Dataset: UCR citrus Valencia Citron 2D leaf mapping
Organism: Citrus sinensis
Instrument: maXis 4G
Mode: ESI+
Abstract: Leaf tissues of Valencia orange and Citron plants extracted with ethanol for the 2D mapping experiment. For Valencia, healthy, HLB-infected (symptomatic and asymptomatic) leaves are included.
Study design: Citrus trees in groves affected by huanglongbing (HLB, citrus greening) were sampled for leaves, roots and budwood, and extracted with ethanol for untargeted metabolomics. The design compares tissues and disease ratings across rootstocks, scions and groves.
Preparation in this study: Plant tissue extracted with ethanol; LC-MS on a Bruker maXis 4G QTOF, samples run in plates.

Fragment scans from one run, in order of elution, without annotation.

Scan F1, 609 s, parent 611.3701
166.1580 3
254.7652 3
302.0740 2
349.6995 3
371.2014 3
379.2706 2
396.2484 5
410.7720 2
414.2001 3
440.7545 3
482.8811 3
484.2902 3
608.1307 3
611.3723 100

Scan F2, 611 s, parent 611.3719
133.0843 2
196.1163 2
359.2007 3
367.2160 2
368.2137 2
371.2022 3
410.7556 5
418.7744 2
423.7440 2
441.2359 3
484.2851 2
597.3802 3
603.8933 2
611.3701 100

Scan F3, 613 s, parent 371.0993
151.0203 12
167.0540 11
207.0291 11
221.9467 11
243.1026 14
250.9722 11
281.0518 14
285.0127 48
299.0620 18
355.0185 11
355.0687 100
356.0684 17
369.2936 13
371.0952 36

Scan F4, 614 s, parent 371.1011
207.0356 6
267.0001 10
283.0237 8
285.0074 25
286.0104 14
299.0676 17
300.0738 7
303.0133 16
315.0872 6
339.0447 6
355.0691 100
357.0677 7
364.8463 7
371.1031 29

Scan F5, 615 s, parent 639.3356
121.0285 100
177.0515 20
189.0545 47
203.0703 28
213.0625 21
229.0824 26
243.1030 64
245.0777 28
397.2313 21
553.2608 41
554.2649 27
603.3080 23
622.3112 27
639.3312 22

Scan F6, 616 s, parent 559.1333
225.0500 9
231.0938 8
359.2511 8
370.8401 7
371.1131 8
378.2838 13
398.7746 8
426.8286 8
446.1113 8
513.3188 9
515.1933 7
516.1826 8
517.1353 7
559.1361 100

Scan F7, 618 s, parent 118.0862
96.9945 5
118.0865 100

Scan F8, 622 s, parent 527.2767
118.0004 1
161.1348 3
189.0525 4
213.0544 3
243.0987 2
365.1350 9
366.1503 3
425.2087 26
426.2155 8
427.2094 1
460.1366 2
506.7967 2
525.3831 2
527.2781 100

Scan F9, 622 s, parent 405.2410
93.9093 10
107.0830 10
161.1334 30
189.0541 27
191.0470 9
203.0670 9
213.0913 12
243.1055 11
244.1116 15
255.0999 29
268.1067 14
269.1129 20
403.2268 28
405.2424 100

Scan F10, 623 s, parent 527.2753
119.0856 3
144.1001 3
161.1306 5
177.0002 3
215.0816 4
220.9046 3
265.0842 3
342.9473 3
365.1331 9
365.1836 3
425.2103 18
426.2148 4
465.2879 3
527.2761 100

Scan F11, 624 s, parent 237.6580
85.1027 12
95.0863 15
99.1048 13
131.0043 22
137.0100 18
149.0104 59
156.1725 13
167.0233 47
208.1402 18
217.1464 56
217.2324 13
221.1796 11
226.1520 100
234.9548 9

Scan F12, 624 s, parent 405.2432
131.0022 25
133.1048 20
175.1529 25
189.0575 64
244.1020 24
255.1053 100
269.1161 27
281.1160 27
295.1233 20
341.3072 42
387.2098 17
387.2744 28
387.7794 20
405.2431 80

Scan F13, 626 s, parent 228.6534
81.0716 12
131.0508 32
149.0111 15
159.0416 35
159.0788 11
171.0258 13
175.0378 100
187.0383 23
189.0548 14
199.0374 21
201.0929 20
213.0544 25
214.0627 36
226.1488 11

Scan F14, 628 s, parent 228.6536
131.0445 16
158.1079 15
159.0463 21
169.0642 20
175.0386 100
183.0742 21
185.0683 17
187.0392 22
187.0739 19
189.0597 17
203.1696 15
211.0711 19
213.0558 22
214.0600 29

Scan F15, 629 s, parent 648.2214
265.0831 4
270.0430 3
282.0746 3
298.0725 3
309.1030 3
310.0709 9
310.1054 25
311.1164 7
324.0928 4
338.1015 56
339.1043 16
340.1164 33
341.1184 4
648.2225 100

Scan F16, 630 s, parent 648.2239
239.0664 2
284.0547 4
298.1071 4
310.1074 14
311.1243 5
323.0808 2
323.1104 2
324.0805 2
325.0969 3
338.1015 26
339.1084 8
340.1143 14
453.2318 2
648.2216 100

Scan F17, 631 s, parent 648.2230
120.0966 6
189.0581 9
284.0577 6
284.0824 5
298.2125 5
310.0682 6
310.1065 7
311.1244 9
325.0994 6
338.1040 40
339.1110 11
340.1116 16
423.3517 8
648.2217 100

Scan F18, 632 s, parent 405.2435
161.1331 4
197.0606 3
200.0813 3
211.0730 5
213.0548 4
215.0744 4
226.0690 4
227.0689 10
232.9403 3
243.1011 47
244.1058 6
300.8904 2
373.2159 3
405.2419 100

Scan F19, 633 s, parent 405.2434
131.9778 2
161.1362 2
213.0570 2
227.0699 3
229.0868 2
243.1005 44
244.1031 6
293.1171 2
331.1920 2
373.2165 2
397.8804 2
405.2430 100

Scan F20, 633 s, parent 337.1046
142.0114 7
159.0426 14
175.0378 7
177.0296 9
229.2684 10
276.8786 13
288.8919 7
294.8620 8
309.9248 10
317.0916 10
318.2252 10
322.0123 8
331.8817 9
337.1002 100

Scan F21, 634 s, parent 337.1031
83.0879 10
99.1129 10
135.0283 10
205.0282 9
219.8665 7
247.1318 7
268.2670 11
288.8699 7
290.8681 7
296.0874 10
308.9188 7
313.2119 10
315.1046 9
337.1066 100

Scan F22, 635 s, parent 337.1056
115.9607 10
121.1026 9
135.0131 18
140.0049 12
146.9627 12
199.0255 13
237.0321 10
274.8322 9
282.8847 10
284.0310 9
310.0704 18
317.1744 9
331.1513 9
337.1051 100

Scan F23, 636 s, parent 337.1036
98.0294 11
135.1114 6
234.1119 7
234.1472 7
235.2024 11
244.0669 8
247.0722 11
249.8770 6
252.0650 8
281.0692 7
288.8619 7
309.9084 12
335.2115 7
337.1037 100

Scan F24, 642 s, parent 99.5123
97.0103 100
99.5091 30

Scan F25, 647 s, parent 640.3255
121.0279 6
150.0552 13
161.1291 6
166.0492 57
175.0401 13
187.0380 6
203.0690 34
204.0719 4
234.1129 8
328.1821 6
396.2513 70
397.2512 14
638.7150 4
640.3265 100

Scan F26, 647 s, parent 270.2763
93.0709 80
101.0704 60
128.0668 91
146.0012 77
147.1157 77
171.0312 57
177.1360 100
238.0033 60
245.9149 89
248.1974 77
252.8779 77

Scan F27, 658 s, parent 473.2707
81.0678 10
161.1139 9
172.9583 9
203.0293 17
257.0751 16
262.8041 8
271.0949 31
271.1227 9
313.1441 100
314.1467 32
330.7917 9
417.2073 19
423.3687 11
473.2685 76

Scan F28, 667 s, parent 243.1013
102.0043 12
131.0475 39
131.9515 19
143.0496 12
159.0457 20
176.9949 12
178.1328 15
189.0533 42
190.0570 13
194.8721 21
199.0793 12
216.1101 16
228.0809 15
243.1034 100

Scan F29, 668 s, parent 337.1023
111.1154 12
174.9034 10
179.1799 13
197.0662 17
266.1220 11
266.9494 9
280.2713 9
298.3080 81
299.3190 11
308.8687 9
313.8637 11
324.8159 14
330.8875 8
337.1057 100

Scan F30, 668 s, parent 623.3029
188.0393 18
215.0295 18
245.0803 48
257.0822 35
267.9376 21
299.0636 21
313.1432 52
325.1450 22
381.2076 100
382.2077 26
540.0095 22
555.2346 36
567.2364 21
623.2964 45

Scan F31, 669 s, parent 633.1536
147.1138 3
167.0532 3
225.0551 3
251.1616 3
310.1066 3
355.0706 3
360.8603 3
371.1008 3
372.0974 3
373.0941 6
509.7155 2
587.2589 3
588.2526 3
633.1478 100

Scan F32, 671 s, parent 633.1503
149.0431 2
223.0627 4
224.0622 2
225.0384 4
299.0494 3
299.0869 2
355.0754 3
357.0696 4
371.0972 2
372.1068 3
373.0910 4
373.1205 2
374.1010 3
633.1505 100

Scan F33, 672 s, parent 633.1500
87.0462 10
95.0887 9
121.0650 12
225.0428 17
253.1757 9
257.0960 11
299.0534 10
338.1019 34
409.0776 9
541.8463 10
589.2695 16
599.0628 10
630.1490 10
633.1516 100

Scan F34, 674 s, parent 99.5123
88.0012 15
97.0088 100
99.5113 66

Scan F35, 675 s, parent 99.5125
88.0061 40
88.9999 54
92.9504 39
97.0098 100

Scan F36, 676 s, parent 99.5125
97.0110 100
97.5090 26
97.9994 21
99.5142 61

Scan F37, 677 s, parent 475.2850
161.1308 13
203.0362 8
217.0469 5
229.1951 10
243.0675 8
257.0768 9
259.0946 7
297.1044 7
313.1437 100
314.1454 24
324.0461 7
355.2127 6
419.2204 10
475.2871 84

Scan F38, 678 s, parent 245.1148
105.0686 10
131.0471 22
159.0799 11
185.0669 10
189.0553 35
199.0824 11
199.8905 12
202.9030 11
220.9076 10
228.0806 13
228.9036 17
233.8963 14
238.9138 27
245.1165 100

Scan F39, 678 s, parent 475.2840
133.0947 10
165.0885 11
217.0499 15
257.0750 9
259.0963 16
268.9186 11
269.0861 9
271.0948 11
313.1433 100
314.1524 24
327.1620 12
382.2207 11
431.7322 12
475.2847 91

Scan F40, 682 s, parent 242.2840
120.0566 46
133.9780 34
137.0247 41
147.0447 45
161.9676 27
162.9066 35
173.0218 34
175.0353 39
197.0588 35
199.0415 34
202.1203 34
212.0762 28
213.0867 45
242.2814 100

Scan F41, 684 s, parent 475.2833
137.0176 15
203.0345 19
221.0415 12
259.0912 19
281.0794 16
297.1083 21
299.1349 16
313.1418 100
409.3289 12
419.2165 19
430.8133 12
449.8626 12
473.2839 14
475.2874 67

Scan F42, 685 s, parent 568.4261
85.0629 13
141.0661 11
145.1022 21
157.0995 15
211.1477 13
221.1359 11
223.1500 14
228.0736 12
233.1557 12
339.2618 17
476.3587 27
520.0974 14
566.2139 11
568.4296 100

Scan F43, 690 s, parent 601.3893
99.1161 5
173.1262 5
203.1708 7
269.0759 7
288.1260 5
311.1299 7
325.1476 7
339.1574 16
345.2369 4
353.2148 6
381.2069 100
382.2096 27
506.7058 4
601.3929 53

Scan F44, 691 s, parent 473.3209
154.9297 7
174.8482 8
223.0732 7
249.0641 37
305.1272 38
361.1927 100
362.1985 30
382.2043 7
401.7922 8
417.1943 7
417.2580 38
418.2538 7
425.7616 7
473.3193 100

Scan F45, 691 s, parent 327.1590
215.8985 14
217.0479 16
233.8985 22
243.8797 21
251.9102 27
253.9024 15
261.8925 29
263.8924 16
271.0974 23
279.9006 33
284.2928 100
285.2905 16
325.3357 20
327.1555 57

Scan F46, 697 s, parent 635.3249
403.1937 4
435.2124 4
445.2020 3
447.2445 4
460.2198 5
461.2348 8
492.2466 4
517.2612 6
534.2561 6
561.2870 13
562.2921 7
563.2924 4
589.2758 5
635.3237 100

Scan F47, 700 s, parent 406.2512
85.0261 23
87.0426 25
97.0271 18
127.0456 17
145.0506 46
207.0264 19
281.1030 23
384.2476 17
385.7395 100
386.2489 55
386.7306 38
394.7419 38
395.2505 36
406.2484 24

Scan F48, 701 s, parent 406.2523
85.0280 12
127.0364 13
145.0462 23
223.1022 10
282.1819 10
355.1964 10
385.7426 100
386.2438 41
386.7390 24
388.7590 12
394.7475 67
395.2436 20
395.7481 33
396.2465 21

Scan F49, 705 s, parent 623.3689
403.1895 100
404.1908 30
421.1971 4
621.4755 4
623.3717 74

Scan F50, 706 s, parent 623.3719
240.1206 5
245.0864 5
291.9372 6
328.1888 5
381.3114 6
403.1875 100
404.1943 17
405.1865 6
414.9589 6
437.9447 6
445.2242 6
561.7865 4
621.3056 5
623.3702 85

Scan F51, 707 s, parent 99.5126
78.9995 48
88.0065 44
96.8564 55
97.0089 100

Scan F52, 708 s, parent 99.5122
92.9458 9
97.0088 61
98.0068 21
99.5118 100

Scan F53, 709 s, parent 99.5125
87.9956 15
90.5051 17
97.0098 100
99.5136 47

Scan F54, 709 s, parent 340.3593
161.1314 10
163.1502 9
197.9935 7
204.9785 5
252.0631 9
256.8835 6
272.0561 6
296.1446 6
297.3412 7
299.8525 6
330.8828 11
338.1123 7
338.3374 17
340.3564 100

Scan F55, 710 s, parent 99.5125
88.0060 50
97.0093 100

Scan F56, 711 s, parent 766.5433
184.0780 3
286.1485 4
469.2688 3
527.7797 3
553.1069 3
590.5140 22
604.4949 4
605.5178 3
626.4056 4
633.4362 3
642.6020 4
682.7065 4
693.6107 3
766.5484 100

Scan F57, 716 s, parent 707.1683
79.0588 3
167.0522 3
223.0626 3
224.0609 3
226.0842 3
227.0419 4
355.0700 4
357.0708 3
371.1005 5
372.1036 6
373.1040 3
521.1277 3
704.5403 3
707.1669 100

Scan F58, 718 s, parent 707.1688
223.0622 4
268.9901 5
285.0042 3
287.0087 5
299.0631 4
355.0696 4
356.0772 4
357.0711 4
371.0988 4
372.0998 4
373.1060 6
429.0783 3
445.1200 4
707.1689 100

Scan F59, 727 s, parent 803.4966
335.2625 10
497.3087 7
520.2950 8
521.3004 9
799.5223 100
800.5292 46
801.5335 7
803.5015 26

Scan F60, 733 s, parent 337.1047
186.1860 9
200.0253 12
216.8739 9
222.1106 10
228.2296 8
242.1060 13
248.1207 11
251.0556 10
288.8942 6
294.8635 13
311.0725 9
313.8817 10
325.0835 9
337.1004 100
